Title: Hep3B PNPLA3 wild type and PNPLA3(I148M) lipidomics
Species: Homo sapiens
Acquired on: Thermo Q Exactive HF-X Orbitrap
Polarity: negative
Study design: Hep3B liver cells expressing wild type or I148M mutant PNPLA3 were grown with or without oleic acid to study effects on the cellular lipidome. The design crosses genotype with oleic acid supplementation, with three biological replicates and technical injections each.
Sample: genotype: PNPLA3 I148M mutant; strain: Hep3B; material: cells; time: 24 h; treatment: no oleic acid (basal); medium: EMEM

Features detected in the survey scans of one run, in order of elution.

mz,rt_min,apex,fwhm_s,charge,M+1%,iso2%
214.4083,12.10,1.3e5,14,-,-,-
736.5507,12.10,9.0e4,18,-,-,-
313.2386,12.10,5.4e4,21,-,-,-
757.6471,12.12,3.0e5,9,1,59,-
848.5451,12.12,1.7e5,10,-,-,-
294.1794,12.12,8.7e4,32,-,-,-
736.5852,12.12,7.6e4,26,-,-,-
203.0597,12.12,6.2e4,29,-,-,-
271.2278,12.12,3.9e4,8,-,-,-
698.5138,12.13,1.0e5,9,1,38,-
645.4504,12.13,6.4e4,5,-,-,-
608.5074,12.13,6.0e4,6,-,-,-
864.5001,12.13,5.4e4,15,-,-,-
748.6160,12.13,5.2e4,21,-,-,-
825.6341,12.15,2.3e5,10,-,-,-
467.4469,12.15,1.4e5,61,1,44,-
499.4358,12.15,7.9e4,37,-,-,-
582.2579,12.16,1.2e5,5,-,-,-
586.6280,12.16,1.0e5,3,-,-,-
578.4367,12.16,9.6e4,3,-,-,-
882.4825,12.16,9.3e4,8,-,-,-
582.7787,12.16,9.1e4,3,-,-,-
702.5847,12.16,7.3e4,20,-,-,-
621.5217,12.16,6.3e4,3,-,-,-
454.4351,12.16,5.8e4,22,-,-,-
740.5642,12.16,5.7e4,11,-,-,-
650.1991,12.16,5.4e4,5,-,-,-
743.6343,12.16,5.1e4,25,-,-,-
242.9946,12.16,3.6e4,20,-,-,-
696.4883,12.18,2.7e5,7,1,51,-
735.5193,12.18,2.2e5,8,1,41,-
846.5280,12.18,1.2e5,7,1,59,-
1275.7949,12.18,9.3e4,5,-,-,-
1290.0359,12.18,7.5e4,4,-,-,-
207.0883,12.18,6.7e4,33,-,-,-
239.0923,12.18,4.6e4,24,-,-,-
1498.0854,12.18,4.2e4,8,-,-,-
888.4981,12.19,1.3e5,7,1,37,-
1122.7165,12.19,1.3e5,9,1,68,-
871.5515,12.19,5.7e4,15,-,-,-
224.8800,12.19,4.2e4,14,-,-,-
934.6479,12.20,1.4e5,8,1,57,-
788.5902,12.20,1.2e5,6,1,45,-
737.6787,12.20,9.8e4,9,-,-,-
344.9790,12.20,7.2e4,23,-,-,-
719.5862,12.20,6.7e4,32,-,-,-
762.6002,12.22,1.9e5,29,-,-,-
735.5818,12.22,1.7e5,27,-,-,-
570.5108,12.22,1.5e5,7,1,33,-
244.9852,12.22,1.2e5,35,-,-,-
638.4984,12.22,1.0e5,5,-,-,-
204.9400,12.22,4.6e4,14,-,-,-
840.6171,12.22,3.9e4,16,-,-,-
241.9961,12.23,9.3e4,26,-,-,-
859.5899,12.23,9.0e4,16,-,-,-
864.5684,12.23,6.4e4,8,-,-,-
763.5396,12.23,6.2e4,13,-,-,-
877.5748,12.23,5.8e4,7,-,-,-
850.5036,12.23,4.7e4,9,-,-,-
831.6482,12.23,4.5e4,10,-,-,-
462.3228,12.23,3.9e4,6,-,-,-
727.6008,12.23,3.7e4,15,-,-,-
711.6529,12.23,3.5e4,14,-,-,-
202.9285,12.23,3.4e4,14,-,-,-
902.5151,12.25,2.4e5,9,1,47,-
860.5921,12.25,7.9e4,21,-,-,-
805.6664,12.25,7.5e4,8,-,-,-
725.5134,12.25,4.8e4,5,-,-,-
232.9863,12.25,4.2e4,13,-,-,-
738.6823,12.25,4.2e4,6,-,-,-
227.0922,12.25,4.2e4,21,-,-,-
203.1363,12.25,3.8e4,8,-,-,-
815.6045,12.26,2.7e5,27,-,-,-
896.4991,12.26,1.5e5,9,1,69,26
763.6038,12.26,1.4e5,24,-,-,-
795.6352,12.26,1.1e5,31,-,-,-
970.5022,12.26,1.0e5,11,1,50,-
715.6124,12.26,8.2e4,26,1,56,-
964.4848,12.26,8.1e4,7,1,70,-
407.1690,12.26,6.3e4,15,-,-,-
397.3687,12.26,5.7e4,37,-,-,-
280.9831,12.26,5.0e4,16,-,-,-
812.1094,12.26,4.7e4,8,-,-,-
967.5535,12.26,4.4e4,4,-,-,-
555.4983,12.26,4.3e4,11,-,-,-
596.5265,12.26,4.3e4,6,-,-,-
952.5517,12.26,4.1e4,13,-,-,-
277.1445,12.26,3.5e4,16,-,-,-
875.5665,12.28,2.5e5,11,1,48,-
880.5324,12.28,2.1e5,10,1,54,-
762.5368,12.28,1.7e5,16,-,-,-
248.9728,12.28,1.4e5,40,-,-,-
1032.4729,12.28,4.8e4,5,-,-,-
948.5120,12.28,4.5e4,10,-,-,-
886.5540,12.28,4.3e4,11,-,-,-
1038.4889,12.28,4.2e4,11,-,-,-
1627.0957,12.28,4.0e4,6,-,-,-
931.6270,12.28,3.8e4,4,-,-,-
779.6348,12.28,3.7e4,9,-,-,-
210.9689,12.28,3.7e4,8,-,-,-
484.9999,12.29,8.7e4,60,-,-,-
300.0965,12.29,7.4e4,26,-,-,-
314.1124,12.29,3.5e4,10,-,-,-
902.6032,12.31,9.3e4,4,1,45,-
212.9105,12.31,5.5e4,13,-,-,-
795.5879,12.31,5.1e4,11,-,-,-
774.6388,12.31,3.9e4,6,-,-,-
312.1720,12.31,3.6e4,17,-,-,-
826.6344,12.32,1.3e5,13,1,32,-
769.5737,12.32,1.2e5,17,-,-,-
511.4736,12.32,4.2e4,14,-,-,-
226.9782,12.34,2.2e5,14,-,-,-
299.9191,12.34,1.4e5,17,-,-,-
271.0160,12.35,9.5e4,11,-,-,-
310.9310,12.35,5.4e4,25,-,-,-
384.9355,12.35,5.0e4,14,-,-,-
228.9055,12.35,4.9e4,11,-,-,-
316.9478,12.35,4.1e4,12,-,-,-
1249.7779,12.35,4.1e4,5,-,-,-
800.5490,12.37,2.8e5,14,-,-,-
329.0327,12.37,9.3e4,19,-,-,-
226.9656,12.37,5.4e4,27,-,-,-
645.4497,12.37,4.6e4,16,-,-,-
657.4747,12.37,3.8e4,11,-,-,-
228.9940,12.37,3.6e4,10,-,-,-
378.9185,12.37,3.5e4,9,-,-,-
687.4972,12.38,1.6e5,12,1,45,-
960.6638,12.38,6.9e4,8,1,49,-
930.6240,12.38,5.6e4,18,-,-,-
990.5666,12.38,4.9e4,12,-,-,-
236.9297,12.38,4.9e4,13,-,-,-
1032.5385,12.38,4.4e4,11,1,60,-
271.2280,12.38,4.1e4,14,-,-,-
481.4627,12.39,1.2e5,61,-,-,-
698.5139,12.39,8.4e4,9,1,44,-
898.5702,12.39,6.6e4,7,-,-,-
304.9141,12.39,5.5e4,17,-,-,-
690.5082,12.39,5.0e4,11,-,-,-
629.4435,12.39,4.1e4,13,-,-,-
747.5215,12.39,3.9e4,10,-,-,-
857.6030,12.41,1.4e5,13,-,-,-
910.5785,12.41,5.5e4,10,-,-,-
834.5736,12.41,5.2e4,14,-,-,-
212.9788,12.42,2.9e5,66,-,-,-
439.4157,12.42,1.7e5,69,-,-,-
242.9434,12.42,1.7e5,29,-,-,-
762.5671,12.42,1.3e5,12,-,-,-
911.5726,12.42,1.3e5,5,-,-,-
737.6785,12.42,6.6e4,6,1,36,-
905.5577,12.42,5.9e4,4,-,-,-
625.5172,12.42,5.7e4,4,-,-,-
958.5351,12.42,5.3e4,5,-,-,-
979.5640,12.42,4.4e4,6,-,-,-
299.2590,12.42,3.9e4,14,-,-,-
838.5977,12.44,3.2e5,11,1,52,-
249.9779,12.44,1.6e5,57,-,-,-
724.5298,12.44,7.7e4,7,-,-,-
1207.7692,12.44,7.6e4,5,-,-,-
509.4940,12.44,6.1e4,26,-,-,-
563.5241,12.44,3.9e4,4,-,-,-
946.5809,12.46,1.7e5,7,1,55,-
808.5113,12.47,1.4e5,10,-,-,-
914.5356,12.48,2.8e5,6,-,-,-
302.8332,12.48,7.2e4,4,-,-,-
215.0921,12.48,5.6e4,5,-,-,-
1509.1580,12.50,2.7e5,5,1,96,-
1581.1131,12.50,1.9e5,3,-,-,-
1612.1512,12.50,1.4e5,3,-,-,-
1614.1663,12.51,1.9e5,4,1,74,-
1474.0828,12.51,1.5e5,5,-,-,-
1500.1004,12.51,1.5e5,5,-,-,-
862.5201,12.51,1.4e5,3,-,-,-
778.1773,12.53,2.5e5,5,-,-,-
1622.1247,12.53,1.9e5,4,-,-,-
892.5415,12.53,1.9e5,6,-,-,-
1606.1241,12.54,2.6e5,11,1,102,-
1535.1726,12.54,2.3e5,5,-,-,-
1640.1804,12.56,1.8e5,4,-,-,-
797.9282,12.58,2.9e5,10,-,-,-
201.3946,12.61,2.7e5,13,-,-,-
201.4000,12.61,2.3e5,17,-,-,-
744.5200,12.61,2.3e5,6,-,-,-
811.3087,12.63,2.9e5,10,-,-,-
1576.1343,12.63,2.5e5,7,1,76,-
1524.1032,12.63,2.2e5,5,1,101,103
302.8272,12.64,1.6e5,10,-,-,-
939.6026,12.67,3.2e5,6,1,79,-
806.4946,12.67,2.4e5,10,-,-,-
888.5354,12.69,1.9e5,14,1,88,-
919.5634,12.69,1.8e5,10,-,-,-
1578.1433,12.69,1.5e5,6,-,-,-
890.5822,12.69,1.5e5,8,-,-,-
1617.1854,12.70,2.3e5,14,-,-,-
803.5663,12.70,1.7e5,19,-,-,-
302.8328,12.70,1.7e5,18,-,-,-
1616.1813,12.74,2.7e5,19,-,-,-
940.5512,12.74,2.6e5,26,-,-,-
960.5519,12.74,1.4e5,18,-,-,-
831.0310,12.74,1.4e5,4,-,-,-
649.5146,12.76,3.1e5,11,1,42,-
834.6030,12.76,2.3e5,18,-,-,-
964.6313,12.76,1.7e5,10,-,-,-
1450.0831,12.76,1.5e5,12,-,-,-
803.6196,12.77,2.2e5,11,-,-,-
816.5757,12.77,2.0e5,19,-,-,-
1623.1381,12.77,1.4e5,4,-,-,-
207.6483,12.77,1.2e5,17,-,-,-
584.5267,12.79,2.8e5,9,-,-,-
585.5301,12.79,2.2e5,5,-,-,-
1618.1884,12.79,1.3e5,11,-,-,-
852.4992,12.80,1.7e5,6,-,-,-
1544.0849,12.80,1.2e5,4,1,135,-
281.2493,12.80,1.2e5,5,-,-,-
846.4813,12.82,3.1e5,8,1,46,-
716.1654,12.82,2.4e5,9,-,-,-
242.9433,12.82,1.5e5,15,-,-,-
830.1426,12.82,1.5e5,6,-,-,-
727.6485,12.82,1.1e5,4,-,-,-
716.8696,12.83,1.8e5,11,-,-,-
722.1461,12.83,1.6e5,12,-,-,-
710.9677,12.85,1.6e5,8,-,-,-
823.6577,12.85,1.5e5,11,-,-,-
1641.1862,12.85,1.4e5,6,-,-,-
1570.1039,12.86,1.2e5,9,-,-,-
736.6807,12.88,1.7e5,9,-,-,-
878.5141,12.88,1.7e5,7,-,-,-
748.4692,12.88,1.6e5,8,-,-,-
1486.0825,12.89,2.9e5,10,1,91,50
872.4993,12.89,2.5e5,8,1,53,-
1075.8854,12.89,1.8e5,18,1,74,-
826.5009,12.89,7.1e4,5,-,-,-
207.6530,12.89,5.8e4,3,-,-,-
817.5790,12.91,1.0e5,6,-,-,-
1614.1681,12.92,2.1e5,11,1,90,-
866.5839,12.94,1.8e5,6,-,-,-
827.5660,12.94,1.2e5,12,-,-,-
473.2824,12.95,1.8e5,31,-,-,-
1484.0693,12.97,3.1e5,11,1,92,-
1017.8382,12.97,2.0e5,4,-,-,-
704.5230,12.97,1.7e5,6,-,-,-
1595.1049,12.97,1.5e5,4,-,-,-
236.1051,12.97,9.0e4,8,-,-,-
760.5150,12.98,1.5e5,42,-,-,-
799.6125,12.98,1.4e5,5,-,-,-
794.6315,12.98,1.3e5,7,-,-,-
736.5294,12.98,1.3e5,5,-,-,-
1044.8573,13.00,3.0e5,9,1,53,-
916.6005,13.00,1.6e5,10,-,-,-
303.2330,13.01,1.9e5,7,-,-,-
1500.1000,13.01,1.8e5,10,1,108,-
483.4422,13.02,1.8e5,14,-,-,-
701.5850,13.04,2.4e5,11,-,-,-
214.4110,13.04,1.8e5,13,-,-,-
743.5964,13.04,1.7e5,5,-,-,-
915.5947,13.05,2.9e5,9,-,-,-
818.5614,13.05,2.7e5,4,-,-,-
1076.8875,13.05,2.1e5,6,-,-,-
760.3541,13.05,2.1e5,7,-,-,-
1514.1163,13.05,1.8e5,6,-,-,-
425.4002,13.05,1.4e5,58,-,-,-
664.5148,13.07,1.8e5,7,-,-,-
747.6175,13.08,3.0e5,17,-,-,-
481.3321,13.08,1.8e5,17,-,-,-
727.6479,13.10,1.1e5,7,-,-,-
439.4156,13.13,2.1e5,82,-,-,-
652.5133,13.13,1.9e5,5,-,-,-
784.5119,13.13,1.5e5,8,-,-,-
710.6501,13.13,1.5e5,16,-,-,-
1582.0894,13.13,1.2e5,5,-,-,-
650.5176,13.13,1.0e5,23,-,-,-
970.5025,13.13,8.7e4,8,-,-,-
1017.8379,13.13,8.4e4,13,-,-,-
578.5158,13.13,8.3e4,4,-,-,-
846.5487,13.14,1.1e5,24,-,-,-
482.3360,13.14,6.3e4,11,-,-,-
1140.7258,13.14,6.2e4,5,1,110,-
817.5769,13.14,5.2e4,20,-,-,-
704.5238,13.15,1.5e5,8,1,47,-
1327.8104,13.15,1.4e5,5,1,81,-
940.5506,13.15,1.3e5,26,-,-,-
244.9853,13.15,1.3e5,80,-,-,-
804.6647,13.15,1.1e5,16,-,-,-
838.5981,13.15,7.3e4,16,-,-,-
811.2684,13.15,4.9e4,7,-,-,-
777.6120,13.17,2.4e5,11,1,42,-
866.5829,13.17,7.2e4,19,-,-,-
815.5643,13.18,2.7e5,25,1,48,-
924.5929,13.18,1.5e5,13,-,-,-
834.6021,13.18,9.6e4,16,-,-,-
747.5661,13.18,7.6e4,21,-,-,-
934.5350,13.20,8.2e4,19,1,89,-
1590.1678,13.20,7.6e4,15,1,94,-
941.5554,13.20,7.4e4,6,-,-,-
944.5726,13.20,5.8e4,18,-,-,-
1002.5211,13.20,5.1e4,15,-,-,-
804.1532,13.20,4.6e4,8,-,-,-
201.1490,13.20,4.0e4,6,-,-,-
874.5704,13.21,1.1e5,10,-,-,-
914.5509,13.21,4.8e4,15,-,-,-
207.6482,13.21,4.2e4,16,-,-,-
856.5287,13.23,1.4e5,19,-,-,-
837.6099,13.23,6.0e4,14,-,-,-
1616.1837,13.23,5.2e4,16,-,-,-
761.5174,13.23,5.2e4,25,-,-,-
830.1493,13.23,5.1e4,9,-,-,-
285.2072,13.23,3.7e4,31,-,-,-
283.1917,13.23,3.6e4,18,-,-,-
771.5736,13.24,2.1e5,10,-,-,-
748.4689,13.24,8.9e4,8,-,-,-
765.5280,13.24,7.7e4,12,-,-,-
821.5669,13.24,6.2e4,15,-,-,-
1018.8412,13.24,5.0e4,9,-,-,-
774.5312,13.24,4.7e4,8,-,-,-
737.6729,13.24,4.5e4,10,-,-,-
1570.1096,13.24,4.5e4,5,1,97,-
823.6607,13.24,4.0e4,16,-,-,-
843.5452,13.26,3.1e5,7,1,39,22
1379.8418,13.26,2.1e5,7,1,77,37
732.5488,13.26,1.1e5,10,-,-,-
830.5003,13.26,1.1e5,16,-,-,-
826.5016,13.26,9.1e4,9,1,68,-
1510.0844,13.26,8.7e4,11,1,96,56
702.5876,13.26,8.1e4,12,-,-,-
236.1052,13.26,8.1e4,41,-,-,-
313.2386,13.26,6.7e4,14,-,-,-
924.5085,13.26,5.6e4,8,-,-,-
1596.1221,13.26,5.4e4,11,1,93,-
1508.0685,13.26,4.0e4,5,-,-,-
1618.1939,13.26,3.5e4,9,-,-,-
294.9822,13.26,3.4e4,32,-,-,-
872.4977,13.27,2.5e5,9,1,68,-
1529.1341,13.27,1.9e5,8,1,48,-
1486.0854,13.27,1.8e5,6,1,99,49
853.6445,13.27,1.7e5,19,-,-,-
1502.1172,13.27,1.5e5,10,1,85,40
742.9156,13.27,1.1e5,7,-,-,-
940.4864,13.27,1.1e5,7,1,46,-
830.6857,13.27,1.1e5,14,-,-,-
795.6350,13.27,9.6e4,20,-,-,-
857.5319,13.27,7.7e4,12,-,-,-
1533.0878,13.27,5.7e4,9,-,-,-
738.5097,13.27,4.3e4,14,-,-,-
796.5492,13.27,3.8e4,10,-,-,-
803.5663,13.29,1.5e5,62,-,-,-
214.1346,13.29,1.5e5,178,-,-,-
960.5513,13.29,1.3e5,18,1,49,-
946.5013,13.29,1.2e5,10,1,71,-
736.6822,13.29,7.7e4,8,-,-,-
742.1839,13.29,6.7e4,10,-,-,-
831.0379,13.29,4.9e4,12,-,-,-
539.5050,13.29,4.3e4,6,-,-,-
716.4880,13.29,4.0e4,4,-,-,-
409.3114,13.29,3.6e4,51,-,-,-
1192.7573,13.30,2.8e5,7,1,60,36
1480.8903,13.30,1.7e5,6,1,91,47
829.5826,13.30,1.1e5,29,-,-,-
411.3845,13.30,7.0e4,19,-,-,-
1028.5371,13.30,6.4e4,19,-,-,-
966.5665,13.32,1.7e5,23,1,49,24
854.6439,13.32,1.1e5,15,-,-,-
715.6131,13.32,9.4e4,12,-,-,-
869.5616,13.32,7.8e4,10,-,-,-
242.1760,13.32,4.9e4,24,-,-,-
945.5761,13.32,4.1e4,11,-,-,-
229.9370,13.32,3.6e4,6,-,-,-
901.5871,13.33,5.8e4,16,-,-,-
1617.1848,13.33,5.0e4,13,-,-,-
1096.5236,13.33,4.2e4,19,-,-,-
267.0099,13.33,4.0e4,42,-,-,-
787.5322,13.33,3.7e4,5,-,-,-
915.5987,13.35,1.9e5,7,1,50,-
843.5940,13.35,1.2e5,22,-,-,-
811.5807,13.35,1.0e5,18,-,-,-
1034.5538,13.35,7.4e4,21,-,-,-
873.6711,13.35,5.3e4,14,1,65,-
820.5621,13.35,4.7e4,17,-,-,-
841.6269,13.35,3.5e4,9,-,-,-
957.5700,13.36,2.3e5,6,1,52,17
840.5735,13.36,1.5e5,14,1,50,-
825.6351,13.36,5.8e4,14,-,-,-
863.6022,13.36,5.7e4,14,-,-,-
242.9946,13.36,5.1e4,16,-,-,-
1019.5377,13.36,4.6e4,4,-,-,-
1026.5601,13.36,4.5e4,5,-,-,-
850.5601,13.36,4.2e4,16,-,-,-
667.5138,13.36,4.0e4,27,-,-,-
800.5600,13.38,6.9e4,12,-,-,-
778.6383,13.38,6.5e4,9,-,-,-
221.8787,13.38,3.9e4,11,-,-,-
622.5419,13.39,6.3e4,5,1,61,-
690.5303,13.39,4.4e4,4,-,-,-
1345.7976,13.39,4.3e4,5,1,94,-
842.5918,13.41,1.3e5,15,-,-,-
842.5344,13.41,1.1e5,8,-,-,-
822.5283,13.41,7.9e4,7,1,45,-
844.5364,13.41,4.2e4,8,-,-,-
1035.5583,13.41,4.0e4,15,-,-,-
877.5822,13.42,1.3e5,6,-,-,-
862.5991,13.42,1.0e5,12,-,-,-
764.5227,13.42,3.9e4,26,-,-,-
